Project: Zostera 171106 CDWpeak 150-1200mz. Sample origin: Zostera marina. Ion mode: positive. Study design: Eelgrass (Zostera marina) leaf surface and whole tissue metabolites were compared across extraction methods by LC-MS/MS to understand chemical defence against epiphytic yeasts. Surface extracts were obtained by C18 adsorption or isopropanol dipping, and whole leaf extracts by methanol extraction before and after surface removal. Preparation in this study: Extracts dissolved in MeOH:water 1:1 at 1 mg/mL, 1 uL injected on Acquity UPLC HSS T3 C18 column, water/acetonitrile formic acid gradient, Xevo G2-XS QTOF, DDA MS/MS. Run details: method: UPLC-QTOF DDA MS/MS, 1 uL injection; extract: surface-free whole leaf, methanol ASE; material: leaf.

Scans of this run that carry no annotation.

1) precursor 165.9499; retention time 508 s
> 60 %: 155.9704

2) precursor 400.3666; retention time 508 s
≤ 5 %: 384.4234 / 338.3692 | 5–25 %: 383.4102 / 364.3979 / 352.3955 / 284.2680 | 25–60 %: 283.2641 | > 60 %: 382.4045

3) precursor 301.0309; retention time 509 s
25–60 %: 283.2369 / 282.2625 / 272.1644 / 260.9959 / 259.2420 / 245.0851 / 221.1580 / 193.0336 / 175.1134 | > 60 %: 263.1295 / 261.0292 / 240.2374 / 240.2270 / 217.8826 / 212.2330 / 212.0289

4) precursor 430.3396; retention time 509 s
≤ 5 %: 310.2830 | 5–25 %: 312.2979 | > 60 %: 311.2944

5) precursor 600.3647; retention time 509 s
25–60 %: 564.3493 / 263.1786 / 261.1742 / 247.1699 / 233.1535 / 201.1611 / 199.1466 / 197.1286 / 194.1062 / 187.1577 / 171.1228 / 171.1101 / 159.1140 / 158.1034 / 157.0948 | > 60 %: 299.1996 / 249.1827 / 209.1384 / 209.1289 / 185.1319 / 173.1278 / 167.1057

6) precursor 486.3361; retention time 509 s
25–60 %: 452.4172 / 450.4004 / 432.3414 / 427.1278 / 408.1544 / 407.1436 / 368.3262 / 365.1399 / 358.2560 / 355.1920 / 350.2702 / 340.2231 / 331.1680 / 289.1699 / 275.1638 / 243.1813 / 192.1166 | > 60 %: 450.4185 / 447.2570 / 445.1912 / 367.1113 / 366.1045

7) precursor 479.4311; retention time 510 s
5–25 %: 442.2258 / 439.2629 / 400.2058 / 400.1926 / 397.1092 / 354.1754 / 349.1874 / 325.1590 / 321.2053 / 241.0807 / 220.2118 / 209.1870 / 191.1796 / 177.1726 / 163.1459 / 153.1323 | 25–60 %: 401.2052 / 325.1755 / 237.2294 / 237.2159 | > 60 %: 399.2072 / 219.2113

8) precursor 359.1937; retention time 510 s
≤ 5 %: 359.1672 | > 60 %: 359.2407

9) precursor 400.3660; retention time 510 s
≤ 5 %: 365.4054 / 338.3809 / 296.2800 / 281.2504 / 185.0847 | 5–25 %: 383.4171 / 383.4038 / 364.3950 / 352.3939 / 311.2948 / 284.2689 | > 60 %: 382.4060 / 283.2635

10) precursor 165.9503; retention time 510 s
> 60 %: 155.9731

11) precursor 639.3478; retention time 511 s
5–25 %: 639.3517 / 622.4014 / 621.6448 / 621.4012 / 620.6351 / 602.3751 / 582.3646 / 564.3687 / 563.3705 / 547.3359 / 490.3065 / 475.2763 / 354.3743 / 339.2108 / 337.1485 / 336.3784 / 284.2737 / 284.2555 / 173.1459 | > 60 %: 581.3630 / 563.3503 / 283.2650

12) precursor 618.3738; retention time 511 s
5–25 %: 525.3633 / 395.2589 / 365.2497 / 353.2381 / 337.2207 / 299.2057 / 288.2066 / 234.1616 / 225.1549 / 222.1584 / 209.1337 / 208.1471 / 203.1438 / 181.1217 / 165.0898 / 163.1103 / 157.1010 | 25–60 %: 539.3730 / 221.1547 | > 60 %: 538.3653 / 352.2410 / 287.2007

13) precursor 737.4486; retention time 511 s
25–60 %: 720.5446 / 697.3281 / 685.0314 / 647.2123 / 643.1720 / 636.4263 / 567.3082 / 529.0395 / 525.0002 / 505.3212 / 436.3090 / 428.3593 / 399.1673 / 345.2552 / 342.3339 / 311.2451 / 309.2928 / 283.2731 / 280.2612 | > 60 %: 694.6351 / 575.1306 / 461.1538

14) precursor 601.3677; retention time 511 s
5–25 %: 300.2101 / 287.2032 / 223.1644 / 222.1549 / 209.1335 / 208.1425 / 203.1429 / 185.1345 / 183.1121 / 181.1255 / 173.1317 / 171.1110 / 169.0990 / 167.1026 / 163.1112 / 161.0959 / 159.1221 / 159.1140 / 157.1033 / 153.0972 | 25–60 %: 165.0911 | > 60 %: 221.1520

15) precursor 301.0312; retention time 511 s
25–60 %: 287.1764 / 259.1988 / 257.2250 / 257.1915 / 242.1533 / 234.1564 / 230.0431 / 227.1410 / 218.8815 / 212.2293 / 205.1965 | > 60 %: 284.2955 / 261.1144 / 247.0539 / 237.9971 / 180.1150

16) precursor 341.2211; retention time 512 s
≤ 5 %: 301.1469 / 241.2319 | 5–25 %: 302.0885 / 302.0713 / 240.2370 / 240.2265 | > 60 %: 301.0762

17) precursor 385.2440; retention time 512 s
5–25 %: 366.1233 / 350.3796 / 346.2497 / 345.2092 / 345.1333 / 343.2160 | 25–60 %: 385.2403 / 368.3833 / 343.2295 / 325.3318 / 296.3368 | > 60 %: 369.3995 / 368.3994 / 324.3312

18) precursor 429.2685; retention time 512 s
≤ 5 %: 389.2609 / 310.2851 | 5–25 %: 312.3021 / 309.2820 | > 60 %: 311.2949

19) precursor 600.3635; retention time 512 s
5–25 %: 521.3763 / 325.2263 / 311.3068 / 287.1984 / 285.1833 / 252.1882 / 247.1717 / 233.1529 / 223.1612 / 211.1468 / 207.1390 / 203.1405 / 201.1294 / 197.1309 / 181.1194 / 177.1161 / 171.1155 / 159.1161 | 25–60 %: 209.1282 | > 60 %: 221.1562 / 221.1465 / 165.0926

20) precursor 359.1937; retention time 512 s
> 60 %: 359.2398

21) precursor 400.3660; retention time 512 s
≤ 5 %: 364.3996 / 352.4004 / 315.1656 / 311.2946 / 296.3004 / 285.2878 / 157.0103 | 5–25 %: 383.4131 / 284.2657 / 185.0798 | 25–60 %: 382.4052 | > 60 %: 283.2633

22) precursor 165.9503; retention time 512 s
> 60 %: 163.0007 / 154.0806 / 151.1150 / 151.0416 / 151.0326

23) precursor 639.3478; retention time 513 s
5–25 %: 639.3464 / 622.4169 / 621.6439 / 621.4142 / 620.6276 / 603.3745 / 582.3619 / 581.3997 / 564.3794 / 564.3375 / 493.2392 / 489.3121 / 311.3309 / 283.2872 | 25–60 %: 622.3870 / 621.3922 / 581.3776 / 564.3601 / 563.3348 | > 60 %: 581.3532 / 563.3596 / 283.2661

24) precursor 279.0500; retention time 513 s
≤ 5 %: 221.2265 / 198.1861 / 189.1619 / 175.1487 / 165.1630 / 151.1491 | 5–25 %: 264.2398 / 246.2293 / 179.1786 / 163.1478 / 161.1328 | > 60 %: 263.2364 / 245.2255

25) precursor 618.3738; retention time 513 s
5–25 %: 339.2335 / 325.2180 / 299.2007 / 288.2093 / 247.1727 / 234.1624 / 233.1532 / 222.1555 / 209.1320 / 208.1444 / 203.1477 / 190.1407 / 165.0903 / 159.1166 / 157.1012 | 25–60 %: 539.3748 / 365.2478 / 353.2451 | > 60 %: 538.3647 / 352.2399 / 287.1999 / 221.1538

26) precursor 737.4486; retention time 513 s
25–60 %: 734.5643 / 633.2155 / 500.2497 / 482.4307 / 481.2989 / 454.3682 / 436.7836 / 405.2736 / 404.1194 / 366.1651 / 322.2328 | > 60 %: 544.6403 / 537.2351 / 474.3845 / 456.3548 / 307.1544 / 267.2095 / 225.0868 / 173.1310 / 165.0569 / 164.0241 / 153.0527

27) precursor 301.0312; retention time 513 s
5–25 %: 284.3011 / 282.2772 / 261.2154 / 259.1774 / 247.9043 / 240.2311 / 227.2052 / 220.1249 / 215.0992 / 175.1474 / 164.1497 / 157.1044 | 25–60 %: 245.2251 | > 60 %: 263.2382

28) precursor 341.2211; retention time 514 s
≤ 5 %: 301.1528 / 301.1393 / 299.2755 / 298.2717 / 263.2334 / 240.2414 / 240.2244 | 5–25 %: 302.0816 / 240.2328 | > 60 %: 301.0752

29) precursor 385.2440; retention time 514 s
5–25 %: 369.3953 / 368.3446 / 347.1245 / 343.2231 / 325.3253 / 302.9870 / 297.3366 / 296.3344 / 269.2494 / 267.0213 | > 60 %: 368.3919 / 324.3261

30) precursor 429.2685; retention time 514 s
≤ 5 %: 387.2549 / 325.3288 / 313.3006 / 310.2789 / 309.2669 | 5–25 %: 312.2993 / 309.2814 | > 60 %: 311.2943

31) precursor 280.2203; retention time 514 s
≤ 5 %: 221.2258 / 198.1851 / 189.1636 / 184.1687 / 175.1482 / 151.1476 | 5–25 %: 264.2402 / 246.2295 / 179.1782 / 165.1619 / 163.1473 / 161.1318 | > 60 %: 263.2366 / 245.2259

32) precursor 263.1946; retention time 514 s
≤ 5 %: 179.1787 | 5–25 %: 246.2376 / 246.2271 / 221.1911 / 203.1812 / 189.1645 / 175.1513 / 165.1651 / 163.1463 / 161.1325 / 151.1492 | > 60 %: 245.2262

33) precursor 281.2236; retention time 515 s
≤ 5 %: 265.2476 / 221.2254 / 198.1845 / 184.1693 / 179.1782 / 170.1534 / 168.1439 / 161.1326 / 156.1434 / 151.1466 / 151.1121 | 5–25 %: 264.2410 / 246.2298 / 189.1638 / 175.1493 / 165.1635 / 163.1459 | > 60 %: 263.2363 / 245.2264

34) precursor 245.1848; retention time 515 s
5–25 %: 204.1452 / 203.0748 / 164.0022 | 25–60 %: 229.1878 / 226.1765 / 221.0855 / 217.1888 / 208.1157 / 208.0095 / 206.1850 / 206.0048 / 204.1805 / 201.1672 / 184.1152 / 175.1535 / 175.1420 / 163.1049 / 162.9981 / 161.9729 | > 60 %: 189.1629 / 161.1350

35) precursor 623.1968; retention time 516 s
≤ 5 %: 607.2618 / 537.1414 / 193.0231 | 5–25 %: 606.2563 / 606.2348 / 574.2513 / 574.2051 / 555.1866 / 546.2346 / 546.2134 / 536.2551 / 530.2254 / 529.2245 / 527.2142 / 499.2095 / 340.3516 / 311.3002 / 275.1140 | 25–60 %: 605.2376 / 573.2200 / 545.2021 | > 60 %: 545.2227

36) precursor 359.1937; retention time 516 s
> 60 %: 172.1134

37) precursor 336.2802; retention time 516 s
≤ 5 %: 311.0781 / 302.2956 / 295.2679 / 275.2657 / 225.2239 / 179.1843 / 165.1655 | 5–25 %: 321.3130 / 320.2972 / 319.3027 / 319.2874 / 303.2954 / 301.2882 / 298.2766 / 294.2428 / 280.2644 / 240.2374 / 226.2149 / 221.2318 / 215.8923 / 167.1416 | > 60 %: 297.2406

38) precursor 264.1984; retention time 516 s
5–25 %: 249.2004 / 247.1290 / 227.0473 / 226.0478 / 159.1169 | 25–60 %: 251.1831 / 247.2445 / 245.2137 / 225.1935 / 209.1343 / 194.0121 / 184.0281 / 161.1315 / 157.8885 | > 60 %: 264.1947 / 245.2255

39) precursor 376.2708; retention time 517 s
25–60 %: 339.1640 / 291.2166 / 253.1898 / 253.1571 / 252.1987 / 225.1646 / 223.1505 / 209.1325 / 199.1471 / 197.1291 / 185.1258 / 183.1151 / 181.0943 / 175.1437 / 173.1330 / 169.1005 / 161.0929 | > 60 %: 376.2743 / 195.1188 / 187.1468 / 171.1169 / 157.1004

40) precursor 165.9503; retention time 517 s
> 60 %: 154.0740 / 152.0687

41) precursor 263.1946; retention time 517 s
5–25 %: 247.1393 / 245.1662 / 224.2015 / 184.2081 / 163.1437 / 162.1315 | 25–60 %: 245.2162 / 245.1588 / 223.1499 / 223.0252 / 222.2116 / 222.1176 / 221.9858 / 221.1850 / 221.1466 / 218.1934 / 216.1409 / 184.8819 / 184.0269 / 180.9594 / 175.1493 | > 60 %: 263.1929

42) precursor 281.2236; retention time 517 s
5–25 %: 265.1928 / 265.1805 / 246.2311 / 244.0100 / 243.8933 / 243.0376 / 242.2422 / 241.8918 / 240.9819 / 240.9722 / 240.8843 / 240.2309 / 215.8925 / 213.8928 / 202.0449 / 199.0266 / 165.1641 / 161.1312 / 155.1438 | 25–60 %: 243.8830 | > 60 %: 263.2382 / 245.2282

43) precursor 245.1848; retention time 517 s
25–60 %: 231.2187 / 230.1337 / 227.1891 / 227.1738 / 208.1097 / 207.0380 / 206.0247 / 205.1933 / 205.1841 / 187.1477 / 184.1062 / 166.9853 / 166.0903 | > 60 %: 206.1964 / 206.1826 / 189.9995 / 177.1663 / 162.9469

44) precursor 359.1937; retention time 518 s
> 60 %: 195.1191

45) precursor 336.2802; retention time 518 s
≤ 5 %: 305.3176 / 303.3007 / 268.2827 / 245.2209 / 222.0387 / 153.1225 | 5–25 %: 336.2790 / 321.3157 / 319.3065 / 298.2683 / 298.2493 / 298.2364 / 280.2671 / 279.2788 / 161.1336 | > 60 %: 297.2401

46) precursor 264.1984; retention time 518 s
25–60 %: 237.1142 / 225.1504 / 223.2129 / 223.1529 / 221.9911 / 221.1321 / 208.1272 / 206.1042 / 197.1323 / 194.0249 / 194.0024 / 191.0195 / 185.8979 / 184.8797 / 184.0196 / 166.1680 / 162.9503 / 160.0856 | > 60 %: 245.2266 / 194.0157

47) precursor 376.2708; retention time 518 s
25–60 %: 358.2442 / 337.1081 / 334.2689 / 334.1862 / 305.1962 / 297.1351 / 212.1602 / 199.0293 / 195.1174 / 191.1948 | > 60 %: 339.1649 / 339.1527 / 337.1733 / 337.1238 / 266.1934 / 256.2314 / 191.1293 / 187.1491 / 173.1294 / 160.1225 / 157.0996

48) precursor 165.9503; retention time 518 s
> 60 %: 153.0701

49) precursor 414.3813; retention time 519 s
≤ 5 %: 398.4290 / 379.4114 | 5–25 %: 397.4231 / 378.4093 / 366.4102 | > 60 %: 396.4196

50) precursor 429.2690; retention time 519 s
≤ 5 %: 310.2833 | 5–25 %: 312.3000 / 309.2784 | > 60 %: 311.2938

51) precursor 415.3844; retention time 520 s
≤ 5 %: 398.4287 / 379.4162 / 367.4101 / 352.3949 | 5–25 %: 378.4095 / 366.4098 | 25–60 %: 397.4233 | > 60 %: 396.4196

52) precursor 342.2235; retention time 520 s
5–25 %: 302.0825 / 240.2349 | > 60 %: 301.0746

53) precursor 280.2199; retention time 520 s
≤ 5 %: 264.2312 / 262.2593 / 241.8841 / 238.9778 / 221.2200 / 219.2077 / 201.0378 / 199.0222 / 179.1796 / 175.1456 / 165.1326 / 151.1460 | 5–25 %: 264.2450 / 246.2279 / 240.9740 / 201.0497 / 170.1551 / 165.1639 / 163.1508 / 161.1357 | > 60 %: 263.2363 / 245.2286

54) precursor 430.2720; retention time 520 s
≤ 5 %: 374.3122 / 309.2786 | 5–25 %: 310.2829 | 25–60 %: 312.2988 | > 60 %: 311.2949

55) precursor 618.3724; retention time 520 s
5–25 %: 539.3636 / 525.3699 / 395.2561 / 365.2510 / 353.2502 / 339.2387 / 325.2166 / 299.2019 / 288.2144 / 286.1871 / 247.1735 / 233.1460 / 208.1452 / 190.1327 / 181.1207 / 157.1007 | 25–60 %: 234.1624 / 165.0918 | > 60 %: 538.3666 / 352.2384 / 287.2016 / 221.1536

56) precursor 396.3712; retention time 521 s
5–25 %: 359.1504 / 359.1378 / 358.1563 / 357.2253 / 357.1278 / 352.4036 / 315.1677 / 311.2956 / 283.2550 / 254.8681 / 172.1195 | 25–60 %: 382.4202 / 378.4204 / 367.4156 / 366.4229 / 357.1672 / 355.1589 / 355.1447 / 315.1596 | > 60 %: 382.4048 / 366.4048 / 357.1504

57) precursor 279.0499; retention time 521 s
5–25 %: 264.2457 / 264.2350 / 246.2297 / 242.0466 / 241.0071 / 240.9796 / 238.9772 / 217.1910 / 201.0430 / 179.1800 / 163.1492 / 151.1498 | > 60 %: 263.2395 / 245.2281

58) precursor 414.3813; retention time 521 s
≤ 5 %: 398.4254 | 5–25 %: 397.4238 / 378.4119 / 366.4102 | > 60 %: 396.4204

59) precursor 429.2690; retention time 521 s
≤ 5 %: 310.2870 | 5–25 %: 312.2993 / 309.2853 / 309.2744 | > 60 %: 311.2948

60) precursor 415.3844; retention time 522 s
≤ 5 %: 398.4368 / 398.4185 / 352.3969 | 5–25 %: 378.4116 / 366.4098 | 25–60 %: 397.4254 | > 60 %: 396.4195

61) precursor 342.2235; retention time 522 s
≤ 5 %: 303.0828 | 5–25 %: 302.0801 / 240.2336 | > 60 %: 301.0752

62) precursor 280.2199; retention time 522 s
5–25 %: 243.2078 / 242.8833 / 209.9055 / 174.1394 / 161.1343 / 151.1494 | 25–60 %: 262.2296 / 241.8848 / 240.9764 / 223.1768 / 199.8622 / 187.1496 / 175.1457 / 173.1330 / 165.1619 / 163.1534 / 163.1425 | > 60 %: 263.2362 / 261.2220 / 245.2291 / 238.9759 / 201.0458

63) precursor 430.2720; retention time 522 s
≤ 5 %: 430.2748 / 396.2909 / 391.2750 / 391.1000 / 313.3112 / 313.2941 / 243.0701 | 5–25 %: 312.2994 / 310.2817 | > 60 %: 311.2943
